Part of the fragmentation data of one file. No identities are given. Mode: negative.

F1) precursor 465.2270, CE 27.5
main peaks (above 15% of base peak) | 78.9579, 121.0287, 152.9952, 465.2267
other peaks (below 15%) | 96.9687, 171.0060

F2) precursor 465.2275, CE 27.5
main peaks (above 15% of base peak) | 78.9580, 152.9953, 465.2271
other peaks (below 15%) | 96.9687, 121.0287, 171.0061

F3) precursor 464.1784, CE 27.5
main peaks (above 15% of base peak) | 59.0126, 61.9872

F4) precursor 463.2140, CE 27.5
main peaks (above 15% of base peak) | 93.0336, 143.0496, 145.0289, 194.9884, 223.0765, 265.0875, 463.2135
other peaks (below 15%) | 78.9579, 117.0338, 119.0495, 121.0288, 149.0005, 151.1125, 171.0446, 222.0688, 235.0767, 237.0922, 247.0775, 264.0806, 266.0909, 299.1658, 309.0771

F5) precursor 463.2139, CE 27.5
main peaks (above 15% of base peak) | 93.0336, 143.0497, 145.0288, 211.0763, 235.0767, 237.0923, 265.0875, 309.0775, 463.2095
other peaks (below 15%) | 117.0337, 119.0494, 121.0288, 123.0445, 131.0496, 133.0289, 163.0395, 171.0450, 212.0795, 266.0908, 281.0827, 299.1642, 327.0881

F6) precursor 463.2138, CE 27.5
main peaks (above 15% of base peak) | 93.0336, 143.0496, 211.0763, 237.0922, 265.0874, 309.0774, 463.2135
other peaks (below 15%) | 117.0338, 119.0496, 123.0443, 131.0496, 133.0288, 145.0287, 153.1280, 171.0446, 210.0682, 212.0791, 235.0766, 266.0912, 281.0825, 310.0810, 327.0884

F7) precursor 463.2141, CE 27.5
main peaks (above 15% of base peak) | 61.9872, 93.0336, 143.0496, 211.0764, 235.0767, 237.0922, 265.0874, 309.0776, 327.0881, 463.2136
other peaks (below 15%) | 96.9922, 117.0337, 119.0495, 123.0445, 131.0497, 133.0288, 145.0289, 171.0449, 194.9888, 221.0959, 223.0769, 266.0908

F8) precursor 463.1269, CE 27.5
main peaks (above 15% of base peak) | 237.0407, 343.0829, 373.0935, 463.1265
other peaks (below 15%) | 68.9970, 97.0285, 119.0493, 123.0444, 125.0237, 151.0397, 153.0187, 189.0556, 193.0505, 195.0295, 207.0298, 249.0405, 300.0264, 301.0719, 341.0664, 344.0861, 374.0969, 445.1149

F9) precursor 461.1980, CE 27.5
main peaks (above 15% of base peak) | 119.0495, 163.0396
other peaks (below 15%) | 117.0339, 120.0529, 145.0289, 164.0429, 461.1978

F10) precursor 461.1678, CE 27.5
main peaks (above 15% of base peak) | 59.0127, 71.0127, 135.0446, 461.1676
other peaks (below 15%) | 72.9919, 73.0284, 85.0285, 86.0000, 87.0078, 87.0442, 89.0235, 101.0235, 103.0392, 113.0236, 115.0393, 119.0344, 123.0442, 131.0343, 143.0343, 163.0606, 205.0715, 315.1092

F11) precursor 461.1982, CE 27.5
main peaks (above 15% of base peak) | 117.0338, 145.0289, 461.1979
other peaks (below 15%) | 119.0495, 146.0322, 163.0396, 211.0763, 297.1501, 315.1610

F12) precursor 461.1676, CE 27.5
main peaks (above 15% of base peak) | 59.0126, 71.0127, 101.0235, 135.0445, 315.1092, 461.1675
other peaks (below 15%) | 72.9920, 73.0284, 83.0128, 85.0285, 87.0077, 87.0443, 89.0234, 113.0236, 115.0394, 119.0341, 123.0443, 131.0340, 136.0478, 143.0345, 153.0550, 205.0718

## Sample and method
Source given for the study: Michelia maudiae
Mass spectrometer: Q Exactive
Title: Reference metabolome of Michelia maudiae, several tissues, redundant spectra removed
